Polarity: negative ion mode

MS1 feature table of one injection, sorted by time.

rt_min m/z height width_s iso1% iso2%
2.81 302.789 1.8e1 8 - -
2.81 304.057 1.7e1 6 - -
2.81 242.860 1.2e1 14 - -
2.81 142.897 1.1e1 12 - -
2.82 246.938 2.8e1 8 - -
2.82 144.893 2.3e1 9 - -
2.84 143.898 1.7e1 13 - -
2.86 248.938 3.1e1 5 - -
2.86 101.967 6.1e0 12 - -
2.87 1091.280 2.8e1 5 - -
2.87 306.779 1.8e1 14 - -
2.87 661.043 1.1e1 7 - -
2.87 665.052 1.1e1 7 - -
2.89 620.013 1.6e1 7 - -
2.89 664.035 9.1e0 8 - -
2.91 679.057 2.0e1 9 - -
2.94 302.785 1.8e1 11 - -
2.96 620.041 1.1e1 10 - -
2.98 140.898 1.4e1 10 - -
2.99 250.941 2.7e1 34 - -
3.01 116.928 2.1e1 7 - -
3.01 308.784 1.5e1 12 - -
3.01 734.018 1.2e1 7 - -
3.04 272.086 3.0e1 6 - -
3.06 144.896 1.7e1 21 - -
3.08 158.894 2.9e1 11 - -
3.15 726.995 2.4e1 6 - -
3.18 1058.217 1.6e1 6 - -
3.30 146.898 2.5e1 38 - -
3.35 304.785 1.5e1 14 - -
3.38 759.956 1.8e1 8 - -
3.38 148.900 1.5e1 8 - -
3.40 528.989 2.9e1 4 - -
3.45 306.076 2.2e1 19 - -
3.49 614.169 2.4e1 7 - -
3.49 178.842 1.6e1 10 - -
3.50 857.311 2.7e1 6 - -
3.50 649.075 1.9e1 7 - -
3.55 246.937 1.9e1 10 - -
3.55 151.038 1.9e1 7 - -
3.55 1062.197 1.9e1 6 - -
3.55 443.120 1.9e1 5 - -
3.57 246.934 2.6e1 19 - -
3.57 427.110 1.2e1 7 - -
3.59 140.897 1.2e1 13 - -
3.60 143.899 1.6e1 5 - -
3.62 939.097 3.0e1 4 - -
3.64 188.890 1.0e1 9 - -
3.66 205.049 3.0e1 6 - -
3.69 304.785 2.1e1 9 - -
3.74 250.942 2.5e1 15 - -
3.76 137.008 2.1e1 11 - -
3.79 248.938 2.6e1 17 - -
3.79 756.182 1.9e1 10 - -
3.84 936.121 2.6e1 11 - -
3.84 709.147 2.5e1 6 - -
3.88 939.120 2.8e1 9 - -
3.89 156.894 2.8e1 13 - -
3.96 740.183 2.7e1 8 - -
4.05 1236.264 3.0e1 9 - -
4.05 740.031 1.3e1 6 - -
4.06 1205.250 3.0e1 6 - -
4.06 803.159 1.9e1 5 - -
4.08 246.932 2.0e1 9 - -
4.08 381.082 2.0e1 4 - -
4.12 1236.235 2.7e1 9 - -
4.13 1100.257 2.0e1 4 - -
4.15 839.269 1.7e1 6 - -
4.17 146.898 3.1e1 35 - -
4.17 248.933 3.0e1 11 - -
4.17 306.074 2.1e1 10 - -
4.17 250.941 1.9e1 4 - -
4.17 821.088 1.3e1 7 - -
4.18 144.893 2.2e1 11 - -
4.18 143.900 2.1e1 9 - -
4.20 248.937 2.1e1 9 - -
4.22 839.279 2.5e1 9 - -
4.22 711.127 2.2e1 10 - -
4.27 999.179 2.1e1 9 - -
4.32 726.191 3.0e1 8 - -
4.34 1237.260 1.6e1 6 - -
4.34 998.176 1.5e1 8 - -
4.35 893.248 2.7e1 7 - -
4.35 617.055 2.6e1 9 - -
4.35 303.790 1.3e1 9 - -
4.37 143.899 1.6e1 13 - -
4.40 582.186 1.7e1 5 - -
4.46 306.076 2.9e1 11 - -
4.46 144.897 2.4e1 8 - -
4.46 247.938 1.2e1 6 - -
4.47 1191.216 2.2e1 4 - -
4.47 778.260 2.1e1 9 - -
4.49 770.991 1.9e1 12 - -
4.51 158.892 3.0e1 26 - -
4.51 1207.239 1.7e1 7 - -
4.52 897.177 1.9e1 15 - -
4.54 1222.174 1.6e1 11 - -
4.56 250.939 2.5e1 29 - -
4.56 148.901 1.3e1 19 - -
4.59 116.928 2.8e1 29 - -
4.64 142.896 1.9e1 7 - -
4.66 989.204 3.1e1 7 - -
4.66 146.896 2.2e1 16 - -
4.66 144.894 2.2e1 17 - -
4.68 931.236 2.5e1 9 - -
4.68 776.037 2.4e1 6 - -
4.68 1005.211 2.1e1 5 - -
4.69 349.180 1.9e1 8 - -
4.73 248.937 2.0e1 14 - -
4.76 807.275 2.9e1 6 - -
4.76 713.090 1.5e1 9 - -
4.86 666.133 2.2e1 10 - -
4.86 776.035 1.6e1 5 - -
4.88 509.960 2.9e1 5 - -
4.88 1054.222 2.5e1 6 - -
4.90 721.038 3.1e1 9 - -
4.90 751.063 2.8e1 11 - -
4.95 254.898 2.7e1 8 - -
4.95 1528.073 2.6e1 5 - -
4.97 500.941 2.8e1 8 - -
4.98 140.900 2.5e1 24 - -
4.98 144.896 1.9e1 8 - -
5.00 146.897 2.8e1 11 - -
5.00 250.947 1.6e1 8 - -
5.03 248.936 2.2e1 9 - -
5.08 579.102 3.0e1 5 - -
5.08 581.104 2.1e1 4 - -
5.08 306.784 1.1e1 7 - -
5.10 246.940 2.2e1 19 - -
5.12 963.247 1.9e1 7 - -
5.14 723.186 1.6e1 5 - -
5.14 142.896 1.5e1 20 - -
5.15 938.134 1.4e1 7 - -
5.17 762.096 2.2e1 6 - -
5.17 952.141 1.8e1 13 - -
5.19 759.164 2.4e1 11 - -
5.27 519.062 2.6e1 10 - -
5.29 250.940 1.7e1 18 - -
5.31 428.101 2.0e1 7 - -
5.32 985.131 1.9e1 7 - -
5.42 137.009 1.6e1 24 - -
5.42 246.930 1.4e1 6 - -
5.44 615.209 1.6e1 8 - -
5.46 579.330 1.4e1 5 - -
5.46 145.900 1.0e1 5 - -
5.48 140.898 1.4e1 16 - -
5.48 760.257 1.1e1 8 - -
5.49 248.939 1.9e1 7 - -
5.51 452.166 2.5e1 7 - -
5.51 144.895 2.2e1 14 - -
5.51 1039.182 1.3e1 5 - -
5.53 148.899 1.4e1 17 - -
5.53 608.179 9.1e0 4 - -
5.54 611.142 2.6e1 15 - -
5.56 302.792 1.4e1 11 - -
5.56 246.937 1.4e1 9 - -
5.56 246.856 1.0e1 10 - -
5.58 621.335 2.1e1 8 - -
5.58 244.857 1.6e1 8 - -
5.58 100.935 6.6e0 7 - -
5.61 631.060 1.7e1 8 - -
5.61 674.054 1.7e1 8 - -
5.61 137.005 1.3e1 8 - -
5.61 678.081 1.0e1 11 - -
5.63 306.070 8.1e0 9 - -
5.68 479.097 2.1e1 5 - -
5.68 864.140 1.9e1 6 - -
5.68 179.105 1.8e1 6 - -
5.68 413.116 1.4e1 6 - -
5.70 920.124 2.4e1 5 - -
5.70 549.096 2.3e1 9 - -
5.70 250.942 2.2e1 11 - -
5.70 145.899 1.7e1 5 - -
5.70 103.918 9.1e0 6 - -
5.71 611.137 2.4e1 11 - -
5.71 838.985 2.2e1 6 - -
5.71 758.256 1.6e1 11 - -
5.71 855.292 1.2e1 8 - -
5.73 144.892 2.4e1 15 - -
5.73 115.919 2.0e1 14 - -
5.73 837.005 1.6e1 9 - -
5.73 766.028 1.2e1 5 - -
5.75 142.897 1.5e1 9 - -
5.76 140.898 1.7e1 17 - -
5.76 137.008 1.2e1 11 - -
5.78 248.936 2.1e1 11 - -
5.80 621.326 1.2e1 9 - -
5.82 632.037 3.0e1 4 - -
5.82 200.892 2.3e1 22 - -
5.82 658.044 1.7e1 4 - -
5.83 356.120 2.8e1 4 - -
5.83 703.002 2.7e1 6 - -
5.83 1188.240 1.6e1 15 - -
5.88 712.121 2.6e1 6 - -
5.88 621.338 2.1e1 8 - -
5.88 250.937 1.8e1 7 - -
5.88 561.321 1.4e1 12 - -
5.88 102.945 1.1e1 6 - -
5.88 117.925 7.5e0 7 - -
5.90 563.308 2.1e1 5 - -
5.92 240.862 1.7e1 5 - -
5.93 725.339 2.6e1 4 - -
5.95 158.894 2.9e1 10 - -
5.95 144.895 2.4e1 7 - -
5.95 143.898 2.3e1 13 - -
5.95 137.005 1.2e1 12 - -
5.99 931.242 1.7e1 7 - -
6.00 707.039 1.8e1 9 - -
6.00 704.306 1.6e1 12 - -
6.00 823.294 1.5e1 9 - -
6.00 303.797 7.1e0 8 - -
6.02 250.942 1.6e1 16 - -
6.04 148.898 1.1e1 13 - -
6.07 563.342 2.6e1 8 - -
6.07 521.323 2.3e1 5 - -
6.07 140.901 1.4e1 20 - -
6.07 190.886 1.2e1 13 - -
6.09 477.233 2.7e1 5 - -
6.09 447.125 2.2e1 4 - -
6.09 180.851 1.4e1 8 - -
6.09 102.933 7.5e0 13 - -
6.10 100.931 1.0e1 16 - -
6.12 585.175 2.9e1 6 - -
6.12 761.068 2.0e1 8 - -
6.12 781.327 6.1e0 9 - -
6.14 641.105 2.4e1 10 - -
6.16 531.247 2.6e1 10 - -
6.16 533.288 1.1e1 7 - -
6.17 853.316 1.3e1 9 - -
6.19 100.935 1.4e1 11 - -
6.21 605.350 1.1e1 8 - -
6.24 146.897 2.9e1 56 - -
6.24 520.310 1.9e1 11 - -
6.26 577.304 2.5e1 5 - -
6.27 561.318 3.0e1 9 - -
6.27 140.899 1.8e1 17 - -
6.29 645.104 2.5e1 6 - -
6.29 308.784 9.1e0 6 - -
6.31 739.363 2.3e1 10 - -
6.31 669.056 2.2e1 5 - -
6.31 178.842 1.4e1 13 - -
6.31 623.097 1.1e1 6 - -
6.31 189.889 6.1e0 10 - -
6.31 298.795 5.2e0 7 - -
6.33 146.936 1.1e1 24 - -
6.33 218.832 1.1e1 10 - -
6.34 593.289 2.2e1 6 - -
6.34 200.892 1.9e1 11 - -
6.34 148.899 1.3e1 18 - -
6.34 738.989 7.4e0 11 - -
6.36 439.030 3.0e1 5 - -
6.36 135.117 2.8e1 4 - -
6.36 134.865 8.1e0 8 - -
6.39 603.327 1.9e1 7 - -
6.39 543.308 1.7e1 14 - -
6.39 644.266 1.0e1 6 - -
6.39 184.888 7.1e0 10 - -
6.41 605.342 2.6e1 19 - -
6.41 144.897 2.5e1 10 - -
6.41 137.007 1.8e1 10 - -
6.41 563.326 1.4e1 13 - -
6.41 132.868 6.1e0 6 - -
6.41 114.939 6.1e0 7 - -
6.44 118.929 7.1e0 7 - -
6.46 180.852 1.0e1 11 - -
6.48 262.817 1.1e1 9 - -
6.48 188.884 9.0e0 19 - -
6.51 117.924 1.1e1 9 - -
6.51 260.813 8.1e0 7 - -
6.53 575.298 2.2e1 8 - -
6.53 247.818 7.1e0 11 - -
6.55 661.291 2.7e1 4 - -
6.55 111.929 2.0e1 4 - -
6.55 225.110 2.0e1 9 - -
6.55 143.898 1.9e1 21 - -
6.55 190.885 1.6e1 16 - -
6.55 244.861 1.1e1 9 - -
6.56 621.101 9.1e0 8 - -
6.56 749.396 7.1e0 9 - -
6.58 248.934 1.8e1 23 - -
6.58 145.900 1.3e1 18 - -
6.58 146.934 1.2e1 10 - -
6.60 223.095 2.2e1 8 - -
6.60 477.018 1.8e1 5 - -
6.60 178.843 1.7e1 18 - -
6.60 568.222 1.0e1 8 - -
6.63 719.329 1.9e1 8 - -
6.63 302.778 1.8e1 12 - -
6.63 306.783 1.3e1 26 - -
6.63 187.885 1.2e1 8 - -
6.63 301.779 6.1e0 10 - -
6.67 161.889 2.8e1 15 - -
6.68 137.005 1.3e1 9 - -
6.68 491.071 1.0e1 8 - -
6.70 143.895 1.3e1 5 - -
6.70 202.888 8.1e0 11 - -
6.72 144.896 3.1e1 11 - -
6.72 489.066 2.5e1 5 - -
6.72 783.350 2.4e1 6 - -
6.72 248.938 1.8e1 21 - -
6.72 561.324 1.6e1 7 - -
6.72 490.071 1.3e1 6 - -
6.73 200.894 1.7e1 22 - -
6.73 174.864 1.2e1 12 - -
6.73 747.238 8.9e0 6 - -
6.75 668.113 3.1e1 9 - -
6.75 684.105 2.0e1 5 - -
6.75 140.899 1.8e1 55 - -
6.75 605.344 1.7e1 4 - -
6.75 101.966 9.1e0 10 - -
6.75 103.917 7.8e0 7 - -
6.75 166.890 6.3e0 7 - -
6.77 148.900 1.6e1 35 - -
6.79 160.075 2.9e1 4 - -
6.79 652.120 2.5e1 8 - -
6.79 600.078 1.7e1 5 - -
6.79 146.938 1.1e1 12 - -
6.79 517.053 9.1e0 11 - -
6.80 115.920 2.4e1 67 - -
6.80 340.116 2.2e1 5 - -
6.80 602.078 2.0e1 7 - -
6.80 246.937 1.8e1 9 - -
6.80 264.819 9.1e0 10 - -
6.84 298.010 8.1e0 4 - -
6.85 310.790 8.5e0 10 - -
6.85 303.781 7.6e0 10 - -
6.87 200.890 2.1e1 9 - -
6.87 192.889 7.1e0 7 - -
6.89 477.234 7.1e0 10 - -
6.89 642.140 7.1e0 7 - -
6.89 132.869 5.1e0 12 - -
6.90 561.315 7.1e0 10 - -
6.92 144.893 2.2e1 29 - -
6.92 190.880 1.3e1 7 - -
6.92 577.144 8.9e0 11 - -
6.94 240.865 1.6e1 14 - -
6.94 248.941 1.1e1 7 - -
6.94 737.355 9.0e0 5 - -
6.94 186.883 6.1e0 8 - -
6.96 112.982 6.1e0 7 - -
6.96 223.061 6.1e0 7 - -
6.97 302.788 1.5e1 8 - -
6.97 221.040 1.0e1 6 - -
6.97 118.922 4.1e0 5 - -
6.99 102.952 1.9e1 13 - -
6.99 100.931 1.5e1 22 - -
6.99 189.883 8.1e0 10 - -
7.04 178.843 1.7e1 7 - -
7.04 137.006 1.4e1 17 - -
7.04 143.894 1.3e1 6 - -
7.04 307.783 1.1e1 4 - -
7.04 145.901 9.7e0 10 - -
7.04 238.869 4.1e0 8 - -
7.06 161.893 3.1e1 30 - -
7.06 177.863 7.1e0 6 - -
7.06 223.056 4.6e0 9 - -
7.07 546.253 1.1e1 6 - -
7.07 245.154 5.1e0 6 - -
7.09 187.888 7.1e0 13 - -
7.11 665.331 5.1e0 7 - -
7.11 494.731 4.1e0 9 - -
7.13 708.341 1.8e1 4 - -
7.13 117.930 1.5e1 11 - -
7.13 102.948 1.4e1 16 - -
7.13 216.822 9.0e0 10 - -
7.13 475.798 3.0e0 7 - -
7.14 250.942 1.7e1 14 - -
7.14 137.009 1.2e1 12 - -
7.14 247.931 7.1e0 7 - -
7.14 263.825 5.1e0 13 - -
7.16 663.313 1.2e1 6 - -
7.16 306.776 1.1e1 10 - -
7.18 174.862 1.3e1 11 - -
7.19 200.894 2.1e1 14 - -
7.21 636.140 4.1e0 6 - -
7.23 143.898 2.1e1 21 - -
7.24 220.824 7.6e0 8 - -
7.26 115.919 2.4e1 19 - -
7.26 246.935 1.7e1 11 - -
7.26 148.903 1.5e1 6 - -
7.28 296.794 4.1e0 7 - -
7.30 178.843 1.9e1 4 - -
7.30 634.664 4.1e0 7 - -
7.30 298.779 4.1e0 7 - -
7.30 190.926 4.1e0 8 - -
7.31 248.937 1.7e1 8 - -
7.31 321.773 6.1e0 6 - -
7.33 142.894 1.7e1 11 - -
7.33 145.900 1.5e1 16 - -
7.33 188.881 6.1e0 5 - -
7.35 739.335 1.2e1 8 - -
7.35 395.106 1.1e1 6 - -
7.35 132.870 5.1e0 9 - -
7.36 214.821 4.1e0 8 - -
7.38 393.100 2.8e1 10 - -
7.38 244.859 1.5e1 7 - -
7.38 702.128 1.2e1 6 - -
7.38 259.830 1.1e1 5 - -
7.47 306.780 1.3e1 9 - -
7.47 240.858 1.1e1 10 - -
